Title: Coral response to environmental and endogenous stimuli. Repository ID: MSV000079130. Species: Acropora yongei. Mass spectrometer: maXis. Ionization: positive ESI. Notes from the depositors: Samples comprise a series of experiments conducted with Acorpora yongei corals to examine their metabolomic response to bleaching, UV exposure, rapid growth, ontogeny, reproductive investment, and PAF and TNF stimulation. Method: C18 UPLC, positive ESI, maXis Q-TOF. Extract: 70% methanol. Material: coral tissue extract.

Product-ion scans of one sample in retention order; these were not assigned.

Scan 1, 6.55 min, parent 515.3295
467.8121|863 450.8202|787 424.8421|924 423.4731|999 420.8561|833 408.8499|969 398.2874|727 370.8015|697 357.8787|818 357.8336|651 350.8804|757 296.9771|742 288.9214|712 259.0828|666 203.0537|878 158.9648|666 157.0286|727 107.9648|666

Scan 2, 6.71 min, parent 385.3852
367.1989|162 327.3431|124 325.3350|245 324.3280|999 315.1615|124 294.8871|130 294.8632|144 280.9382|147 277.1451|214 267.2654|127 260.8494|150 241.9048|150 234.9568|165 209.1174|162 157.0146|188 156.9398|147 134.9424|147 107.0905|127

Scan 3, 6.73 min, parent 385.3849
383.3041|84 352.8639|88 332.3916|108 326.3286|74 326.3233|159 325.3257|420 324.3274|999 285.0889|82 281.8821|88 281.7418|85 275.1037|74 273.1728|75 273.0741|82 256.8813|72 253.1344|77 238.9693|90 214.9151|87 193.0758|82

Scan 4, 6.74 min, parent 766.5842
766.5946|170 764.4629|132 764.3198|129 720.2533|185 684.7719|115 673.0320|123 633.8086|120 592.7742|167 541.3716|129 429.2688|115 354.0724|159 313.2139|129 288.9122|129 256.9164|147 226.9596|170 185.0798|170 184.0717|999 107.9672|141

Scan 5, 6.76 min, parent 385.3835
365.8509|123 362.9295|113 361.0552|101 351.8759|135 336.8860|111 328.8942|115 325.3279|367 324.3249|999 313.2264|105 291.9020|141 276.8911|159 273.0991|123 269.9182|113 250.9341|145 245.9278|111 208.9316|149 125.0945|111 123.1213|113

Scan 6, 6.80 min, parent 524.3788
507.3516|50 506.3547|50 458.3276|45 376.8785|41 348.8416|51 341.3000|115 308.8546|45 185.0778|81 184.0741|999 173.0235|50 155.0056|46 125.0015|76 108.9662|43 105.1134|46 104.1087|410

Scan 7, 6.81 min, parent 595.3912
595.3830|999 569.3974|92 553.5482|95 494.1651|156 490.8791|205 483.3768|128 473.3351|122 438.7881|119 434.8076|110 419.1770|153 411.8828|137 411.1440|162 405.0652|116 371.1668|95 365.2134|95 308.9035|140 301.1388|168 300.8937|150

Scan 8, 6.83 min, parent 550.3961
548.3721|65 532.3519|65 504.8353|64 500.8100|60 488.3029|80 461.2592|143 440.8038|65 432.8510|72 392.9170|68 372.2026|79 188.0646|60 186.0966|80 185.0785|141 184.1092|67 184.0728|999 151.0175|62 146.9826|67 125.0172|70

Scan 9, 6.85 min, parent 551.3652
519.3093|121 507.2977|109 482.2528|109 471.5312|171 458.2849|115 422.8643|140 414.8510|143 414.2408|152 374.8874|104 357.2174|138 335.1474|112 319.1766|109 272.1309|132 262.9193|123 252.9063|115 197.0699|115 185.0788|168 184.0736|999

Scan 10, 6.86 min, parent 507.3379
507.3318|999 438.1462|104 431.2418|102 412.8325|117 408.8671|117 406.8655|141 402.7812|137 401.8312|115 396.8639|137 396.8392|97 388.8368|93 381.8244|154 363.1283|104 347.8534|108 330.8945|124 328.8667|104 309.1729|141 243.0846|113

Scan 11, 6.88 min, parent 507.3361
504.3658|430 425.1591|626 422.7947|430 406.8374|495 394.8484|486 382.1083|467 378.8203|411 371.1513|392 370.8753|999 364.8748|495 363.2686|467 352.8629|486 329.4083|486 288.1108|598 275.1266|430 243.1001|420 225.0327|374 123.1207|504

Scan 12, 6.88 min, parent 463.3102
463.3060|999 397.1890|110 378.1892|95 374.1941|141 368.3730|95 359.8137|100 359.2552|129 348.2581|97 343.8414|95 337.1874|95 337.1578|120 289.2131|104 280.1938|133 240.1828|114 236.1655|114 217.0002|106 203.0316|95 140.0688|124

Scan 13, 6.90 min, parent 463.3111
463.3056|999 414.8483|195 378.1967|172 377.1913|172 371.1741|169 366.8808|241 365.1407|165 360.9695|215 358.8628|169 357.8757|192 355.0951|195 345.3670|228 312.3293|162 294.3193|513 292.1207|208 240.9296|199 192.9428|212 141.9854|228

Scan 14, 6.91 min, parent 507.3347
472.8152|657 423.1546|592 415.1524|631 411.7855|552 402.8129|644 397.1689|578 388.8796|565 381.8047|578 355.2451|644 342.4109|802 331.1115|618 293.1863|999 291.1691|644 265.1050|605 211.0867|578 207.1383|894 169.0878|539 123.0401|670

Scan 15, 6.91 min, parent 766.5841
690.7260|131 670.7304|115 660.7685|89 648.2183|131 637.6867|118 610.8715|131 608.2182|115 515.7684|78 482.3530|141 478.8278|125 477.9876|105 420.8570|131 409.2653|86 349.2130|92 186.0693|92 185.0732|162 184.0742|999 173.1306|110

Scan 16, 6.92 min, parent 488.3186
486.3430|111 447.8090|97 446.2683|429 445.2673|999 427.2632|245 419.1834|96 388.8050|107 385.0625|99 374.8447|124 371.0820|112 365.3055|203 347.2833|96 339.2291|102 334.9431|131 315.6590|111 220.0391|114 176.9936|923 145.9964|225

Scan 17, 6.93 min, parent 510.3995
507.3333|84 450.2349|239 449.2356|161 394.8599|87 356.8598|89 317.1848|87 296.3195|75 213.9648|71 185.0746|84 184.0738|623 181.0301|97 167.9793|130 160.0534|84 143.0069|66 127.1511|71 124.9993|151 104.1084|999 98.9887|72

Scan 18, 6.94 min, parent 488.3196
447.2798|251 446.2754|620 445.2675|807 427.2575|158 420.1757|124 396.8400|115 366.3056|183 365.2968|185 364.7266|113 356.8676|119 312.8862|119 311.1812|132 249.1760|132 195.0033|236 176.9906|999 164.0094|151 145.9979|320 120.9670|211

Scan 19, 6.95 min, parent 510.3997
475.7975|74 450.2422|71 449.2324|182 439.2633|68 427.2668|66 413.8398|67 342.8273|77 247.9680|69 239.0583|67 216.9856|69 186.0771|62 185.0752|73 184.0752|579 167.9812|106 166.0614|69 125.0026|62 105.1085|136 104.1084|999

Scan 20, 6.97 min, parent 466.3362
464.2859|66 463.2916|76 442.9708|65 428.8438|77 420.8184|73 420.1797|72 392.2924|92 378.8552|62 375.1841|65 345.1823|70 334.8632|70 313.3268|93 312.3249|201 295.3198|229 294.3155|999 281.8986|67 270.9240|70 155.0126|312

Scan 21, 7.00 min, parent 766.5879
764.3026|86 710.4956|150 648.7253|113 634.7753|88 624.7021|155 591.8098|86 488.8085|103 482.3575|79 423.2407|120 414.2672|130 413.2598|108 411.3011|137 362.0215|140 345.1304|106 292.9207|125 186.0693|96 185.0730|201 184.0746|999

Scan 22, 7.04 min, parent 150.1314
150.1299|98 136.1084|98 135.1041|999 134.0976|521 120.0823|158 119.0723|48

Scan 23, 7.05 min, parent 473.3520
473.3450|999 471.3894|123 412.0086|131 398.3248|179 369.2144|156 330.8553|134 326.8313|123 311.8632|120 281.8791|120 257.9001|187 224.9047|126 223.0620|134 207.0729|162 200.0681|154 195.0166|137 159.0332|123 158.9755|123 133.0485|159

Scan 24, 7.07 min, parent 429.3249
371.2473|661 334.8706|661 322.1203|722 312.9132|799 311.2922|814 302.8819|861 300.8522|707 299.9037|999 292.8970|783 276.8890|661 274.8825|753 208.0015|661 204.9958|799 198.0630|783 158.9652|646 149.0917|983 133.0965|661 123.0799|830

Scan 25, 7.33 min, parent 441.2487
439.3007|672 394.8324|723 391.1475|844 366.2065|603 355.2077|689 347.4265|879 341.2298|844 337.2089|620 336.8618|964 331.1949|620 328.8882|913 325.8815|810 300.8762|879 220.9346|844 214.9062|672 210.9769|999 193.0700|637 101.9509|603

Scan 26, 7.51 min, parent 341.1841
285.1114|533 251.1030|923 233.0874|999 223.0538|533 218.0282|508 211.0710|533 205.0549|669 193.0531|703 191.0435|567 184.0800|576 182.0550|525 174.0936|525 171.0363|872 165.0205|957 119.0862|576 117.0683|626 110.9825|525 97.9672|745

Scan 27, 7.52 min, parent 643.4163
566.2357|85 565.9374|73 511.7194|109 480.8173|75 471.1393|91 409.1741|110 372.8836|77 371.1907|87 360.1885|77 359.1883|89 343.1859|80 342.1826|214 341.1790|999 326.1952|123 326.1628|84 325.1996|105 301.1983|82 108.0977|103

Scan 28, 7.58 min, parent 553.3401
509.4236|242 441.2507|260 271.1404|367 249.1646|242 245.1276|333 223.1530|252 221.1285|284 211.1465|999 207.1148|325 171.1205|265 169.1034|442 157.0976|237 155.1034|299 143.0890|255 121.0986|291 120.0893|281 109.1007|310 107.0867|284

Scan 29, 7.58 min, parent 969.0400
947.1081|131 919.1982|131 895.8705|134 887.2363|172 863.7706|158 857.1621|155 834.7095|126 655.3370|134 654.8146|164 654.3497|538 653.8467|444 653.3416|999 650.8601|169 339.2831|131 338.1775|187 337.2647|219 330.9156|140 129.0521|158

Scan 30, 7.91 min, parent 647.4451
635.3524|161 613.3929|107 522.2795|102 473.1445|153 458.8304|155 361.1983|235 347.1782|150 345.2230|125 344.1947|293 343.7049|145 343.3987|102 343.1920|999 341.0094|117 317.1993|122 274.1702|153 216.1480|125 149.0625|120 133.0965|110

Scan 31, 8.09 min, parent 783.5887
729.4648|153 660.2068|140 656.7189|110 604.8274|95 514.8340|99 444.8917|122 407.9825|106 405.3138|142 405.2777|83 405.2456|90 403.2814|999 385.2680|129 372.9135|110 354.2560|92 270.9702|90 234.0875|115 184.0634|92 113.1311|88

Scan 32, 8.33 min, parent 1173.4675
1086.3708|122 1085.0920|102 1080.3116|73 993.0687|124 960.8414|80 873.2200|78 789.5857|80 788.5626|93 704.1274|80 607.6431|127 590.2301|188 589.2392|119 588.2368|458 587.3325|102 587.2298|999 586.0131|139 583.8327|115 555.1960|105

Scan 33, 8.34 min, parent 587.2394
587.2321|999 560.3842|82 544.2503|219 544.2194|88 543.2451|114 542.2029|83 541.2472|96 527.2034|162 516.2457|87 513.2380|77 511.2286|216 501.2041|105 486.7669|74 483.2468|105 473.2202|88 407.8433|76 406.8633|79 317.2077|83

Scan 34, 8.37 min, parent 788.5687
730.4876|525 729.4835|999 728.9009|175 698.7435|136 671.1913|243 606.5623|154 588.2293|139 583.5614|148 514.8710|151 430.8833|160 401.2379|163 399.2247|142 382.9298|169 362.9357|169 226.9600|202 184.0718|136 158.9655|148 135.0035|166

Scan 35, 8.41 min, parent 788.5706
788.5592|999 768.7949|161 731.4982|205 730.5053|287 730.4697|185 729.4920|729 675.4616|132 594.2818|135 580.7808|132 514.2288|144 513.2327|152 442.1511|167 379.9258|141 378.2635|220 377.2423|208 339.1970|141 225.2571|155 146.9808|132

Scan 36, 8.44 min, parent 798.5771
798.5779|180 796.5241|96 795.5134|140 780.5621|142 660.2209|98 621.4081|90 617.0846|106 462.8286|106 460.8615|108 398.9038|102 376.9668|90 345.2374|146 320.2473|90 288.9252|110 216.9209|98 186.0797|110 185.0781|138 184.0750|999

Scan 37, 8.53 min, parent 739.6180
592.7415|65 533.8466|57 470.9146|55 444.8589|82 428.8780|61 383.3030|102 382.3049|384 381.4405|77 381.3861|60 381.2950|999 381.1063|67 360.8838|79 353.6726|56 328.9073|55 288.9060|62 243.9419|55 184.0765|58 158.9706|68

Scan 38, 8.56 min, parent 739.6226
737.5179|85 729.4582|112 698.7629|87 675.7295|104 613.2797|85 603.9268|89 602.8854|102 441.9035|85 383.2986|200 382.3042|210 381.2953|999 380.3636|87 379.3513|98 330.8999|96 279.1953|96 270.9831|104 176.0813|87 104.1043|94

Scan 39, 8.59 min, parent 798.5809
781.5610|163 606.9391|207 555.1935|109 492.3623|122 456.8381|117 442.2221|119 441.3227|134 440.3032|105 438.2051|124 381.2690|105 359.2624|141 324.2387|102 270.9703|112 259.2025|124 226.9538|126 197.1288|112 184.0736|999 125.0084|141

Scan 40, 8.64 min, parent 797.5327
701.4783|142 664.6714|117 652.1450|120 495.2970|140 333.2533|147 285.2123|227 268.2114|127 231.1637|130 226.9575|162 197.1309|147 189.0999|132 185.0738|132 184.0736|999 175.1499|132 171.1116|125 161.1300|132 143.0829|120 119.0897|155

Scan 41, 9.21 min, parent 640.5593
550.3586|561 400.8340|573 329.2491|685 309.0291|752 298.2126|606 297.2046|999 267.2687|640 247.1004|696 241.1397|640 226.9493|887 200.9491|561 196.1823|831 195.1673|595 177.1602|528 159.9678|696 151.0737|550 135.0019|640 101.0566|640

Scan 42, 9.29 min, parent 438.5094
375.4377|246 372.2131|738 371.1654|477 339.1771|492 325.9634|400 312.8784|599 240.9106|523 239.0331|999 233.0860|984 220.9222|677 214.2457|876 158.9648|677 107.9730|892

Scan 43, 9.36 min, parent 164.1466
164.1442|254 152.0720|243 150.1271|245 149.1193|140 148.1149|223 146.0970|71 136.1166|97 135.1764|108 135.1064|999 135.0260|114 134.0985|280 121.0753|128 120.0813|151 106.0635|128 91.0471|46

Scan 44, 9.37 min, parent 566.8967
564.4337|144 563.3987|129 532.3817|167 491.8472|131 339.0989|139 311.1510|139 294.9488|108 294.9215|129 274.1747|155 267.1615|131 235.1289|155 227.9720|170 226.9521|999 210.1607|157 208.9104|108 175.1511|118 158.9648|412 90.9747|165

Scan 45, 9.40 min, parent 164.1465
164.1489|128 151.1308|102 150.1221|75 149.1187|312 148.1110|86 137.1105|133 136.1242|72 135.1050|999 134.0972|792 132.0842|109 121.0833|135 120.0808|91 118.0655|133 117.0729|105 107.0753|154 106.0654|93 104.0459|102 94.0759|121

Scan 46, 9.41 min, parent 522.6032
522.5984|999 518.3235|167 489.2688|145 469.8021|118 385.1741|133 357.8400|189 333.2026|186 329.2402|124 300.9157|118 293.9995|139 289.2348|124 284.2875|121 273.9113|139 270.3245|164 270.1496|161 252.8917|155 251.1193|114 216.9310|127

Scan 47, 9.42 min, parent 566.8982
531.2843|135 505.2664|88 471.2909|76 416.8712|90 372.9914|107 365.1461|123 341.1761|88 296.9171|70 294.9452|111 273.9109|111 251.9238|80 243.9395|70 229.1844|90 226.9510|999 208.9476|88 208.1257|131 159.9710|106 158.9692|416

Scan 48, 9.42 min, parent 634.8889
633.1392|86 575.3365|88 570.8629|77 570.3114|92 499.8368|73 430.9044|100 383.8896|90 307.1546|79 294.9329|92 273.1374|71 227.9508|126 226.9501|999 221.1603|143 215.1901|82 184.8856|84 159.9735|130 158.9647|375 106.9504|77

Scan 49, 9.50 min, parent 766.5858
745.1656|60 705.4930|83 522.8146|78 500.8616|57 476.8714|68 472.8947|71 447.9001|57 440.3759|61 438.5068|58 406.9479|66 375.3327|60 363.2895|62 362.9218|93 300.8986|58 286.9751|63 226.9525|201 185.0761|136 184.0731|999

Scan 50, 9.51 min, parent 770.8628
731.7135|142 663.2949|161 532.2749|178 479.7920|145 463.2755|136 439.1808|136 430.9124|629 413.2691|156 378.3488|150 362.9213|932 294.9417|256 286.9371|153 242.9300|147 226.9497|740 216.9274|184 200.9498|142 184.0725|999 129.9880|142

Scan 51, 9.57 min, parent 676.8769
526.8373|123 448.2345|130 445.2816|108 441.2884|108 417.3775|133 404.9040|106 386.1842|103 336.9273|733 277.2167|118 270.9798|108 268.9350|108 230.9886|106 226.9552|202 201.9440|108 200.9520|999 197.9760|121 158.9574|106 121.0569|123

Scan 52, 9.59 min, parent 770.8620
566.3529|172 560.9382|172 453.1318|216 447.9234|189 433.1908|203 432.9341|199 430.9163|556 427.8969|185 362.9233|488 332.9179|185 294.9370|237 227.9465|182 226.9517|999 187.0889|182 185.0793|196 184.0746|735 184.0283|196 135.0021|330

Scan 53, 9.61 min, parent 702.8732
568.8135|133 567.8276|150 567.7556|145 473.2659|121 450.9188|148 434.8844|143 430.9027|170 429.2234|135 363.8531|118 363.3029|130 362.9248|556 362.8554|125 294.9388|199 285.1628|118 243.0630|138 242.1238|177 226.9511|999 92.1093|150

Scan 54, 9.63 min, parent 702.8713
665.7834|102 661.0162|104 610.7800|120 599.8561|98 573.7856|94 559.8463|122 502.8844|106 490.2939|118 430.9188|112 411.1369|104 362.9263|303 355.0812|98 294.9377|287 243.9486|112 227.9583|223 226.9524|999 86.0324|155 72.9555|104

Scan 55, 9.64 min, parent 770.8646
768.5472|169 631.4722|132 566.9035|148 556.8835|137 495.8798|211 443.3030|137 441.2898|166 430.9110|439 426.2402|140 414.3026|161 362.9245|447 294.9378|230 227.9445|151 227.1370|137 226.9528|999 185.0744|140 184.0742|537 146.9999|151

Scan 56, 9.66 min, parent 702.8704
693.8331|79 491.8550|87 430.9084|150 390.8809|87 378.9180|137 362.9294|224 361.2353|76 338.9625|86 310.9291|81 298.9228|86 295.9607|81 294.9390|331 291.9277|100 227.9548|99 226.9525|999 158.9659|125 137.0565|77 128.9531|82

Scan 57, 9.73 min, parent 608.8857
606.5370|97 560.7548|101 556.8373|111 438.1676|129 344.8464|107 318.8820|105 310.9149|139 283.1066|97 281.2111|109 265.9656|105 235.1210|115 226.9527|197 208.9586|129 201.9631|173 200.9522|999 181.0813|115 158.9623|113 151.1449|107

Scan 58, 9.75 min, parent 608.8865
575.8340|95 574.8745|102 472.9223|151 447.8964|109 441.2948|146 378.8889|118 364.1898|131 336.9200|155 270.9760|124 268.9392|111 265.9475|95 251.1205|138 249.1187|127 234.9003|95 227.1387|100 226.9471|353 200.9500|999 158.9632|162

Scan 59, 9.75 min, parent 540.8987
538.4194|122 506.7941|158 471.2143|137 399.2012|128 370.8741|161 336.9778|134 271.1624|128 252.8707|146 246.0998|155 242.9256|137 226.9505|268 201.9576|143 200.9530|999 197.9727|146 197.0860|177 172.9522|155 158.9672|171 135.0022|475

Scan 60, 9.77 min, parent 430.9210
429.3497|79 429.3167|69 429.1601|127 365.2046|120 311.2926|87 294.9330|54 293.1516|56 261.1917|83 226.9487|314 184.8844|62 165.0949|93 161.0087|104 159.9674|127 158.9632|999 90.9829|129
